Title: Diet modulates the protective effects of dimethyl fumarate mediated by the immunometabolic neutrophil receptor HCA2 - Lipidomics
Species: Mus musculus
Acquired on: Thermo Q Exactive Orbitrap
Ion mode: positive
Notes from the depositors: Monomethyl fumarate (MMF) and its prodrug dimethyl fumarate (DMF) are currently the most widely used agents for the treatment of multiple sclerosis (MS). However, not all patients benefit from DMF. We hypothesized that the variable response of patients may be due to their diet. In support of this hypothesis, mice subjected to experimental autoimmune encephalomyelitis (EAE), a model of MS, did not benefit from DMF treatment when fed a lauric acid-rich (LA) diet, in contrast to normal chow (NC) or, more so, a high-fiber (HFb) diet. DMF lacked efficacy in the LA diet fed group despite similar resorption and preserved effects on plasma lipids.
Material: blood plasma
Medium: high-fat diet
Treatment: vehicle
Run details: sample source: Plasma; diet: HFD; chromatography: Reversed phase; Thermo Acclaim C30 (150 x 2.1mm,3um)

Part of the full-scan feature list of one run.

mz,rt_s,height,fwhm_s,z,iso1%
1847.502,1177,1.9e6,8,-,-
1745.454,1177,1.7e6,16,-,-
937.724,1177,1.1e6,16,-,-
1823.503,1180,1.2e7,14,1,125
1598.350,1180,1.1e7,11,1,108
1874.521,1180,1.0e7,11,1,68
801.695,1180,9.4e6,11,1,59
1619.410,1180,9.3e6,11,1,110
941.697,1180,8.6e6,14,1,65
958.784,1180,7.0e6,14,1,74
1695.441,1180,6.5e6,11,1,130
962.791,1180,5.7e6,14,1,79
856.738,1180,5.1e6,27,1,52
1593.396,1180,5.1e6,11,1,125
993.712,1180,5.1e6,14,1,54
906.753,1180,4.8e6,27,1,53
961.795,1180,4.5e6,11,-,-
991.712,1180,4.1e6,14,1,87
1012.808,1180,3.2e6,14,-,-
1572.333,1180,3.2e6,14,1,97
1929.491,1180,2.6e6,19,-,-
673.518,1180,2.2e6,11,1,48
1129.686,1180,2.2e6,11,1,74
859.749,1180,2.1e6,11,-,-
1043.726,1180,1.7e6,11,-,-
813.636,1180,1.2e6,14,-,-
1650.380,1183,9.7e6,11,1,128
1645.425,1183,5.6e6,11,1,113
863.689,1183,3.5e6,14,-,-
545.455,1183,1.9e6,16,1,44
1025.754,1183,1.5e6,11,1,80
1752.423,1186,1.1e7,11,1,129
1676.395,1186,1.1e7,8,1,117
1697.452,1186,8.5e6,16,1,128
1773.485,1186,8.1e6,16,1,95
1671.441,1186,6.9e6,8,-,-
1747.470,1186,6.9e6,11,1,138
918.808,1186,1.6e6,32,-,-
892.790,1186,1.6e6,14,-,-
1723.468,1188,1.1e7,21,1,118
871.668,1188,3.3e6,8,-,-
621.487,1188,1.2e6,27,-,-
571.470,1191,5.2e6,13,1,50
617.513,1191,1.5e6,16,-,-
897.698,1194,1.2e7,13,-,-
917.696,1194,9.8e6,13,1,70
937.794,1194,9.6e6,13,-,-
649.518,1194,8.0e6,27,1,48
969.714,1194,7.8e6,16,1,67
1779.529,1194,7.5e6,8,-,-
1001.753,1194,7.5e6,22,1,78
939.791,1194,5.9e6,13,1,61
914.776,1194,2.8e6,19,1,49
1105.684,1194,2.1e6,25,1,76
1797.429,1194,1.8e6,11,-,-
913.722,1194,1.5e6,16,-,-
967.808,1194,1.5e6,19,-,-
888.766,1194,1.2e6,24,-,-
754.688,1194,9.3e5,22,-,-
780.707,1196,2.2e6,19,-,-
675.532,1196,1.7e6,24,-,-
810.597,1196,7.2e5,19,-,-
1799.504,1199,1.1e7,22,1,146
1851.534,1199,1.0e7,22,1,106
1875.535,1199,1.0e7,11,1,143
1880.486,1199,8.3e6,11,1,158
647.502,1199,7.1e6,11,1,55
988.807,1199,6.1e6,14,1,58
1850.525,1199,5.1e6,22,-,-
987.812,1199,4.7e6,14,-,-
1907.506,1199,3.8e6,14,1,65
1854.473,1199,3.7e6,19,1,148
1903.560,1199,2.6e6,14,-,-
1906.501,1199,2.0e6,11,-,-
832.737,1202,1.1e7,22,1,66
1856.483,1202,1.0e7,19,1,101
967.714,1202,6.4e6,14,1,77
806.722,1202,6.4e6,14,1,61
1019.728,1202,3.3e6,14,-,-
863.708,1204,9.8e6,11,1,68
889.725,1204,6.9e6,8,1,60
1048.829,1204,6.9e6,14,-,-
561.487,1204,4.6e6,11,-,-
1793.460,1204,1.9e6,16,-,-
934.783,1207,1.2e7,19,1,57
1075.914,1207,4.6e6,19,1,75
1769.461,1207,2.8e6,11,-,-
587.502,1207,2.4e6,17,-,-
1763.501,1207,1.4e6,11,-,-
1878.554,1210,1.3e7,11,1,71
1853.547,1210,1.1e7,14,1,78
1883.505,1210,9.5e6,17,1,78
1858.498,1210,8.5e6,25,1,80
943.712,1210,6.9e6,14,1,62
963.810,1210,6.6e6,17,-,-
995.729,1210,5.0e6,11,1,81
652.537,1210,3.7e6,19,-,-
1904.566,1210,2.4e6,14,-,-
993.729,1210,1.5e6,17,-,-
799.678,1213,1.3e7,11,-,-
1704.426,1213,1.2e7,8,1,124
1699.475,1213,1.2e7,11,1,125
964.807,1213,8.3e6,14,1,61
960.799,1213,5.6e6,14,1,91
1049.897,1213,2.2e6,19,1,73
677.549,1213,1.8e6,14,-,-
1650.462,1216,1.2e7,8,-,-
829.728,1218,1.1e7,11,1,74
519.440,1218,5.5e6,13,-,-
1050.843,1218,2.4e6,27,-,-
900.884,1221,6.6e6,14,-,-
939.813,1224,1.0e7,14,1,95
649.518,1224,8.7e6,14,1,43
837.732,1224,2.2e6,14,-,-
337.273,1224,1.9e6,16,-,-
1835.504,1226,1.1e7,27,-,-
1855.567,1226,6.8e6,30,1,105
919.714,1226,5.5e6,22,1,74
863.748,1226,5.3e6,11,-,-
971.731,1226,3.9e6,22,-,-
980.773,1229,7.5e6,27,-,-
1860.515,1229,4.7e6,30,1,127
893.701,1229,3.1e6,19,-,-
865.726,1232,1.2e7,8,-,-
1005.788,1232,1.1e7,11,-,-
653.550,1232,9.6e6,13,1,37
808.739,1232,5.3e6,19,1,71
561.487,1232,5.2e6,11,1,41
1748.485,1232,4.2e6,11,-,-
587.503,1232,4.1e6,13,-,-
1887.536,1232,3.9e6,11,1,109
1881.583,1232,2.6e6,16,1,150
537.487,1232,2.0e6,11,-,-
1857.581,1235,1.3e7,13,1,120
891.742,1235,7.5e6,11,1,59
966.824,1235,7.3e6,11,-,-
1077.929,1235,6.9e6,20,1,74
1773.496,1235,6.7e6,11,-,-
1052.863,1235,6.0e6,11,-,-
589.519,1235,5.9e6,13,-,-
965.827,1235,5.7e6,11,-,-
962.816,1235,5.0e6,11,-,-
997.742,1235,4.3e6,11,1,53
972.736,1235,2.6e6,22,-,-
924.705,1237,1.2e7,11,1,79
1767.533,1237,7.8e6,13,1,109
1051.915,1237,4.6e6,20,1,67
1793.550,1237,4.4e6,11,-,-
983.798,1237,4.0e6,11,-,-
679.564,1237,2.6e6,11,-,-
1679.506,1243,1.1e7,15,1,137
1860.602,1243,4.5e6,26,-,-
339.288,1243,1.2e6,32,-,-
916.811,1247,9.2e6,13,-,-
874.902,1247,8.4e6,13,-,-
922.738,1247,3.3e6,18,-,-
942.828,1250,7.5e6,13,-,-
547.471,1250,2.7e6,8,-,-
1028.860,1252,1.2e7,29,1,77
926.719,1252,6.5e6,14,-,-
1720.535,1252,6.0e6,18,-,-
653.550,1255,1.2e7,8,-,-
1840.548,1255,9.8e6,15,1,124
1861.611,1255,7.3e6,18,1,92
1745.555,1255,6.2e6,11,-,-
964.833,1255,6.0e6,14,-,-
1054.882,1255,5.9e6,11,-,-
1771.569,1255,5.8e6,14,1,132
688.602,1255,3.6e6,11,-,-
655.561,1255,2.1e6,19,-,-
867.740,1258,1.1e7,11,-,-
702.618,1258,1.1e7,8,1,45
935.803,1258,9.1e6,11,-,-
589.519,1258,8.5e6,11,-,-
591.534,1258,7.1e6,11,-,-
381.351,1258,5.5e6,8,-,-
895.769,1258,3.9e6,30,-,-
679.566,1258,3.9e6,11,-,-
617.550,1258,2.7e6,28,-,-
565.519,1258,2.7e6,17,-,-
967.849,1258,2.6e6,28,-,-
367.335,1258,1.3e6,28,-,-
697.591,1261,1.3e7,9,-,-
940.829,1261,1.2e7,19,-,-
1817.551,1261,1.1e7,19,-,-
1030.876,1261,5.8e6,22,1,84
1812.603,1264,1.1e7,22,1,165
1578.341,1264,1.1e7,11,1,101
1864.631,1264,2.5e6,11,-,-
1774.582,1264,2.1e6,14,-,-
859.773,1266,1.2e7,14,1,72
1819.571,1266,1.2e7,11,-,-
903.914,1266,1.2e7,11,-,-
944.840,1266,7.1e6,11,1,48
632.570,1266,6.2e6,14,-,-
923.746,1266,4.1e6,17,-,-
949.747,1266,3.8e6,11,-,-
966.846,1269,5.6e6,17,-,-
1079.946,1269,5.2e6,22,1,101
960.802,1269,3.8e6,33,-,-
1525.379,1269,2.6e6,17,-,-
1056.890,1269,1.8e6,17,-,-
1550.388,1272,1.0e7,11,-,-
1576.403,1272,6.4e6,14,-,-
395.367,1272,2.1e6,19,-,-
986.821,1272,2.0e6,28,-,-
884.807,1272,1.7e6,19,-,-
1346.177,1275,9.4e6,11,1,101
273.257,1275,7.0e6,11,-,-
1006.881,1275,7.0e6,22,1,74
313.288,1275,6.4e6,11,1,30
340.796,1275,6.2e6,11,-,-
341.047,1275,5.6e6,11,-,-
370.378,1275,4.4e6,11,-,-
285.257,1275,3.3e6,11,-,-
1032.898,1275,3.2e6,14,-,-
260.245,1275,1.7e6,22,-,-
271.241,1275,1.4e6,25,-,-
293.206,1275,8.9e5,11,-,-
1351.204,1277,1.1e7,11,1,106
922.785,1277,1.0e7,19,-,-
838.787,1277,5.1e6,14,-,-
299.273,1277,3.7e6,11,-,-
1349.185,1277,2.8e6,17,-,-
2714.323,1277,2.2e6,11,1,126
255.210,1277,1.1e6,22,-,-
2040.733,1280,8.0e6,11,1,168
561.523,1280,7.6e6,17,-,-
563.540,1280,6.7e6,11,-,-
912.838,1280,4.1e6,22,-,-
538.527,1280,3.3e6,33,-,-
968.865,1280,3.1e6,22,-,-
921.790,1280,2.4e6,14,-,-
1577.419,1283,8.9e6,14,-,-
1551.399,1283,7.6e6,8,-,-
869.794,1283,5.0e6,8,-,-
1033.901,1283,1.8e6,19,-,-
698.586,1286,1.1e7,19,-,-
961.819,1286,1.0e7,11,1,49
305.247,1286,8.5e6,11,-,-
633.580,1286,7.6e6,11,-,-
857.756,1286,6.9e6,17,-,-
678.620,1286,3.8e6,17,-,-
1353.216,1288,1.0e7,19,1,85
1273.168,1288,6.6e6,11,-,-
1944.734,1288,3.8e6,19,1,80
369.375,1291,1.3e7,11,-,-
369.370,1291,1.3e7,25,1,26
2612.371,1291,1.2e7,8,1,141
1316.043,1291,1.2e7,8,-,-
1316.373,1291,1.1e7,11,-,-
1316.077,1291,9.6e6,8,-,-
257.226,1291,8.1e6,11,-,-
1989.796,1291,7.7e6,14,1,128
259.242,1291,6.9e6,11,-,-
328.797,1291,6.4e6,11,2,44
2617.343,1291,5.0e6,11,1,116
2015.810,1291,3.1e6,11,-,-
369.389,1291,2.7e6,25,-,-
327.304,1291,2.6e6,25,-,-
1237.155,1291,2.2e6,11,-,-
261.257,1291,2.1e6,14,-,-
301.288,1291,1.9e6,28,-,-
386.377,1291,1.9e6,14,-,-
892.832,1294,9.4e6,14,1,60
671.633,1294,1.1e6,14,-,-
275.273,1294,7.9e5,19,-,-
836.806,1297,9.9e6,17,1,57
1977.801,1297,9.4e6,8,-,-
563.540,1297,8.4e6,14,1,46
871.810,1297,7.1e6,11,1,84
537.524,1297,6.6e6,17,-,-
938.856,1297,4.4e6,17,1,67
724.606,1297,3.9e6,22,1,27
841.761,1297,3.4e6,11,-,-
615.571,1297,2.6e6,27,-,-
913.841,1297,2.0e6,25,-,-
923.802,1297,2.0e6,11,-,-
1373.194,1297,1.6e6,25,-,-
367.336,1297,1.4e6,19,-,-
950.823,1297,1.2e6,11,-,-
1979.809,1299,1.2e7,11,1,58
685.589,1299,1.2e7,14,1,49
970.879,1299,1.1e7,14,1,64
1952.788,1299,9.4e6,11,1,86
601.519,1299,6.9e6,19,-,-
1336.183,1299,6.9e6,11,-,-
575.503,1299,6.8e6,14,-,-
1356.234,1299,4.4e6,19,-,-
1031.951,1299,4.4e6,11,-,-
744.665,1299,4.0e6,11,1,58
810.791,1299,3.7e6,11,-,-
965.877,1299,3.5e6,11,-,-
846.798,1299,2.0e6,11,-,-
381.351,1299,1.8e6,14,-,-
818.796,1299,1.2e6,11,-,-
996.892,1299,1.0e6,11,-,-
600.506,1299,8.8e5,11,-,-
919.809,1302,7.2e6,14,1,53
1357.246,1302,7.0e6,11,-,-
1008.895,1302,6.0e6,11,1,67
633.582,1302,5.4e6,11,1,63
607.566,1302,5.3e6,11,-,-
897.826,1302,5.0e6,14,1,66
1010.908,1302,4.4e6,14,1,50
654.619,1302,3.2e6,11,-,-
1996.766,1302,2.8e6,11,-,-
945.823,1302,2.4e6,17,-,-
1928.785,1302,2.2e6,11,-,-
1297.161,1302,1.9e6,19,-,-
1082.965,1302,1.1e6,11,-,-
1279.200,1305,8.4e6,14,1,67
1350.199,1305,7.0e6,8,-,-
1372.267,1305,6.2e6,14,-,-
989.850,1305,5.9e6,14,1,66
659.597,1305,4.9e6,14,1,44
885.788,1305,4.0e6,19,-,-
635.597,1305,3.3e6,25,-,-
1045.967,1305,2.2e6,19,-,-
1034.908,1305,1.6e6,25,1,78
946.879,1308,1.2e7,17,1,64
920.862,1308,7.9e6,14,1,66
858.828,1308,6.1e6,11,-,-
876.839,1308,3.8e6,11,-,-
947.839,1308,3.8e6,28,-,-
663.608,1308,2.3e6,17,-,-
992.900,1308,2.3e6,17,-,-
884.842,1308,2.1e6,11,-,-
1360.264,1308,1.3e6,22,1,78
972.895,1311,9.6e6,14,1,57
643.602,1311,8.3e6,19,1,55
674.671,1311,7.8e6,11,-,-
1968.816,1311,4.6e6,11,-,-
966.886,1311,4.0e6,22,1,72
832.811,1311,3.8e6,14,1,52
894.849,1311,2.3e6,17,-,-
287.273,1313,6.0e6,14,1,26
869.793,1313,5.8e6,14,1,56
737.695,1313,5.7e6,14,1,53
899.842,1313,5.6e6,14,1,89
257.226,1313,3.6e6,14,-,-
652.610,1313,3.5e6,19,-,-
273.257,1313,3.5e6,14,-,-
313.288,1313,3.0e6,14,-,-
1942.804,1313,2.3e6,22,-,-
1995.849,1313,1.6e6,17,-,-
879.741,1313,1.0e6,31,-,-
895.809,1316,1.3e7,14,1,56
921.824,1316,9.3e6,14,1,56
1955.806,1316,8.5e6,14,1,151
1299.254,1316,8.0e6,11,-,-
993.938,1316,7.2e6,11,-,-
2570.411,1316,3.9e6,11,-,-
873.827,1316,3.8e6,14,1,55
873.774,1316,2.5e6,19,-,-
2600.376,1316,2.1e6,11,-,-
998.910,1316,1.9e6,19,1,67
896.772,1316,1.6e6,68,-,-
848.771,1316,1.4e6,31,-,-
851.785,1316,8.8e5,11,-,-
682.648,1319,6.4e6,14,1,55
647.574,1319,5.0e6,14,1,47
939.835,1319,3.8e6,12,1,56
1929.795,1319,3.8e6,17,1,159
751.636,1319,3.8e6,11,1,58
846.827,1319,2.5e6,11,-,-
1342.297,1319,2.3e6,17,-,-
968.846,1319,1.4e6,14,1,88
1931.814,1322,1.2e7,14,1,126
965.851,1322,8.4e6,14,1,51
991.867,1322,6.9e6,12,-,-
1907.811,1322,6.0e6,9,-,-
1312.190,1322,5.6e6,12,1,107
1012.927,1322,4.8e6,17,1,69
1963.781,1322,4.8e6,12,1,72
1936.765,1322,4.6e6,9,1,171
1911.761,1322,4.0e6,9,1,83
878.854,1322,3.6e6,12,-,-
930.886,1322,3.0e6,12,1,65
1338.204,1322,2.9e6,12,1,108
1290.209,1322,2.3e6,12,-,-
1314.279,1322,2.2e6,12,1,116
852.839,1322,1.8e6,12,-,-
687.629,1322,1.1e6,19,-,-
1038.943,1322,1.1e6,12,1,50
663.629,1322,1.0e6,23,-,-
948.895,1324,6.5e6,15,1,71
860.844,1324,5.9e6,15,1,65
968.901,1324,5.8e6,23,1,66
834.828,1324,5.7e6,17,1,52
904.870,1324,4.7e6,15,1,55
1348.263,1324,4.5e6,28,-,-
886.860,1324,4.1e6,12,1,60
397.383,1324,3.8e6,12,-,-
656.634,1324,2.2e6,12,-,-
1953.794,1324,2.0e6,12,-,-
1288.185,1324,2.0e6,9,-,-
1978.799,1324,1.9e6,9,-,-
1966.800,1324,1.5e6,12,1,52
973.856,1324,1.2e6,17,1,65
